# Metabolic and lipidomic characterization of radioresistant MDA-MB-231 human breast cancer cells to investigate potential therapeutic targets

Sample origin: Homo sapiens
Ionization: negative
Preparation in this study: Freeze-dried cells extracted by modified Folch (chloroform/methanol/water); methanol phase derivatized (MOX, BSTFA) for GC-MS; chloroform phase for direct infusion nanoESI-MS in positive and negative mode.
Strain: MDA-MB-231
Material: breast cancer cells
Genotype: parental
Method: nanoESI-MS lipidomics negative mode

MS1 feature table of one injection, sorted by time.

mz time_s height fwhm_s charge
773.6 18 3.3e3 3 -
632.3 18 3.3e3 8 -
766.6 18 2.9e3 3 -
552.5 18 2.8e3 2 -
804.3 18 2.4e3 2 -
616.1 18 5.6e3 6 -
834.5 18 3.3e3 15 -
775.6 18 3.0e3 2 -
598.3 18 2.7e3 10 -
507.2 18 2.6e3 11 -
617.8 18 2.6e3 5 -
1066.0 18 2.5e3 18 -
787.7 19 5.4e3 5 -
807.4 19 5.1e3 5 -
718.6 19 4.6e3 6 1
560.0 19 4.4e3 8 -
551.2 19 3.5e3 12 -
580.1 19 3.4e3 3 -
1040.5 19 3.2e3 10 1
718.3 19 2.9e3 2 -
599.8 19 2.8e3 6 -
549.3 19 2.4e3 5 -
548.2 19 2.4e3 8 -
745.7 19 2.2e3 2 -
588.0 19 4.8e3 9 -
600.1 19 3.6e3 7 -
864.6 19 3.5e3 4 -
810.5 19 2.8e3 4 -
619.0 19 2.7e3 5 -
749.5 19 2.5e3 8 -
1069.7 19 2.2e3 3 -
539.2 19 5.2e3 3 -
591.9 19 4.0e3 3 -
864.4 19 2.8e3 1 -
1065.7 19 2.7e3 6 -
838.5 19 2.5e3 3 -
621.1 19 2.3e3 10 -
616.3 19 4.1e3 1 -
576.3 19 3.1e3 1 -
762.0 19 2.9e3 2 -
722.6 19 2.7e3 7 -
810.9 19 2.6e3 2 -
750.6 19 2.5e3 4 -
1014.7 19 2.2e3 2 -
583.2 19 5.1e3 2 -
776.6 19 2.9e3 3 1
791.5 19 2.6e3 10 -
762.5 19 2.6e3 4 -
1064.3 19 2.4e3 6 -
634.1 19 2.4e3 10 -
844.4 19 2.2e3 5 -
635.0 19 2.4e3 5 -
764.4 19 2.2e3 6 -
911.6 19 2.2e3 16 -
890.5 19 2.2e3 5 1
808.0 19 5.6e3 23 -
583.8 19 5.3e3 2 -
835.8 19 4.4e3 2 -
613.3 19 4.0e3 1 -
552.2 19 3.1e3 3 1
718.8 19 2.9e3 1 -
600.4 19 2.9e3 3 -
862.6 19 2.6e3 5 -
539.1 19 5.8e3 3 -
560.0 19 4.2e3 10 -
576.2 19 4.1e3 10 -
580.2 19 3.6e3 7 -
774.6 19 3.6e3 7 -
597.2 19 3.1e3 1 -
620.0 19 2.4e3 11 -
792.4 19 2.3e3 3 -
599.1 19 2.3e3 11 -
859.7 19 2.1e3 11 1
760.8 20 5.8e3 3 -
777.4 20 2.1e3 5 -
759.6 20 5.6e3 10 -
578.1 20 5.6e3 3 -
566.8 20 4.3e3 4 -
889.6 20 3.3e3 6 -
640.3 20 2.8e3 2 -
558.7 20 5.7e3 3 -
557.0 20 4.3e3 9 -
596.4 20 4.1e3 2 -
836.6 20 3.8e3 6 -
806.7 20 3.0e3 11 -
835.1 20 2.4e3 4 -
587.9 20 5.6e3 12 -
590.2 20 4.7e3 10 -
607.1 20 3.7e3 1 -
640.1 20 3.0e3 9 -
812.5 20 2.7e3 10 -
831.6 20 2.2e3 2 -
804.4 20 2.2e3 7 -
1090.6 20 2.2e3 1 -
1054.4 20 2.1e3 5 -
863.6 20 4.9e3 4 -
1059.6 20 2.1e3 1 -
732.3 20 2.1e3 9 -
808.5 20 3.5e3 1 -
510.4 20 3.3e3 6 -
534.3 20 2.8e3 3 -
569.3 20 2.8e3 4 -
776.6 20 2.6e3 3 -
838.7 20 2.6e3 2 -
1063.6 20 2.5e3 16 -
810.7 20 2.5e3 1 -
748.2 20 2.3e3 1 -
592.2 20 5.3e3 8 -
888.6 20 3.8e3 7 -
623.1 20 2.5e3 3 -
1064.1 20 2.3e3 8 -
616.3 20 5.8e3 2 -
611.7 20 5.2e3 18 -
590.1 20 4.9e3 8 -
818.4 20 3.9e3 7 1
591.1 20 3.8e3 4 -
719.6 20 2.9e3 1 -
864.1 20 2.7e3 1 -
716.6 20 2.2e3 4 -
838.5 20 2.1e3 6 -
568.2 21 5.7e3 16 -
567.1 21 4.5e3 17 -
590.5 21 4.0e3 2 -
816.4 21 2.2e3 12 -
644.1 21 2.1e3 3 -
597.1 21 3.4e3 10 -
615.1 21 3.1e3 7 -
1036.5 21 2.3e3 4 1
1037.1 21 2.2e3 4 -
721.6 21 2.1e3 6 -
789.3 21 5.4e3 16 -
608.0 21 4.9e3 2 -
835.6 21 4.4e3 4 -
612.6 21 4.2e3 4 -
761.7 21 4.0e3 2 -
1062.5 21 2.7e3 8 -
553.2 21 2.7e3 7 -
600.5 21 2.4e3 3 -
484.5 21 2.2e3 3 -
783.2 21 2.1e3 3 -
582.4 21 5.6e3 14 -
592.4 21 4.1e3 5 -
567.4 21 3.7e3 2 -
588.5 21 3.5e3 2 -
775.6 21 3.0e3 4 -
1039.8 21 2.6e3 15 -
1068.3 21 2.2e3 11 -
864.9 21 2.2e3 2 -
886.6 21 5.6e3 6 -
589.3 21 3.5e3 6 -
835.2 21 3.3e3 2 -
576.7 21 2.5e3 4 -
1067.7 21 2.4e3 9 -
634.8 21 2.3e3 7 -
844.5 21 2.2e3 6 1
511.1 21 5.1e3 12 -
606.9 21 4.4e3 4 -
806.1 21 3.0e3 4 -
775.9 21 2.2e3 1 -
857.6 21 2.1e3 5 -
568.2 21 5.1e3 6 -
785.0 21 4.3e3 6 -
762.2 21 3.5e3 4 -
833.1 21 2.5e3 7 1
1056.5 21 2.2e3 2 -
821.6 21 2.1e3 6 -
610.1 21 5.7e3 8 -
576.1 21 4.0e3 4 -
889.7 21 3.2e3 3 -
551.8 21 2.5e3 3 -
536.4 22 5.4e3 2 -
559.3 22 5.3e3 3 -
861.6 22 4.2e3 8 1
748.6 22 3.9e3 3 -
552.2 22 3.6e3 5 -
636.3 22 2.5e3 6 -
831.3 22 2.4e3 3 -
792.5 22 2.4e3 12 -
565.8 22 4.9e3 1 -
578.1 22 4.9e3 8 -
775.6 22 2.9e3 3 -
624.2 22 2.7e3 8 -
837.6 22 2.7e3 2 -
1041.6 22 2.2e3 10 -
1061.8 22 2.2e3 3 -
766.5 22 2.1e3 6 1
583.1 22 5.1e3 1 -
560.6 22 4.5e3 2 -
633.0 22 3.5e3 7 -
614.1 22 3.5e3 10 -
575.7 22 2.9e3 5 -
567.7 22 2.6e3 2 -
512.0 22 2.4e3 5 -
747.2 22 3.0e3 1 -
1040.9 22 2.8e3 1 -
810.4 22 2.7e3 3 -
872.6 22 2.2e3 3 -
596.4 22 4.4e3 1 -
807.1 22 3.3e3 2 -
591.7 22 2.7e3 3 -
